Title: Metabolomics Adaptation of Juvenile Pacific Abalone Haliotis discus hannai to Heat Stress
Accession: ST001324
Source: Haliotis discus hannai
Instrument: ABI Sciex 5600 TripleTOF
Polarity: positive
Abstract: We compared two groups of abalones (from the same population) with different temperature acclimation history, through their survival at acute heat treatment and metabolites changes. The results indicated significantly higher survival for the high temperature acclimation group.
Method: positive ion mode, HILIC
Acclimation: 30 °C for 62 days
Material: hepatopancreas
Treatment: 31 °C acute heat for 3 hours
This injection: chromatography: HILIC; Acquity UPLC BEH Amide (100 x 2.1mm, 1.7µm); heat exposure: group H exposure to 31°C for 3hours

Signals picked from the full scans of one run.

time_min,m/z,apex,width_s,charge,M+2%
3.49,429.119,5.0e3,4,-,-
3.49,141.137,3.2e3,12,-,-
3.50,391.217,1.5e4,6,1,-
3.50,336.199,6.2e3,3,-,-
3.51,475.324,2.5e4,8,1,-
3.51,307.042,1.5e4,11,-,-
3.51,579.343,5.0e3,3,-,-
3.51,676.432,3.6e3,3,1,-
3.51,619.218,3.2e3,3,-,-
3.51,81.069,3.1e3,7,-,-
3.52,442.326,6.5e3,9,1,-
3.52,498.398,6.1e3,13,-,-
3.53,393.245,1.3e4,12,-,-
3.53,182.066,9.6e3,3,-,-
3.53,316.233,6.3e3,3,-,-
3.53,107.084,5.3e3,80,-,-
3.53,220.060,4.1e3,3,-,-
3.53,180.977,3.9e3,9,-,-
3.53,327.007,2.8e3,11,-,-
3.54,442.116,1.5e4,4,1,-
3.54,607.254,1.0e4,3,1,-
3.54,627.184,7.0e3,3,-,-
3.54,574.311,5.8e3,5,1,-
3.54,190.011,5.5e3,4,-,-
3.54,180.068,5.2e3,3,-,-
3.54,327.120,4.0e3,3,-,-
3.54,251.184,3.4e3,40,-,-
3.54,552.325,3.2e3,4,-,-
3.54,197.057,2.7e3,3,-,-
3.55,605.235,6.7e3,3,1,-
3.55,510.315,4.8e3,3,-,-
3.55,428.306,3.5e3,5,-,-
3.55,258.043,3.0e3,5,-,-
3.55,619.409,2.7e3,6,-,-
3.55,389.201,2.6e3,8,1,-
3.56,572.294,2.1e4,3,1,-
3.56,231.169,8.5e3,5,-,-
3.56,217.105,7.4e3,44,1,-
3.56,452.198,7.0e3,3,-,-
3.56,237.156,6.4e3,11,1,-
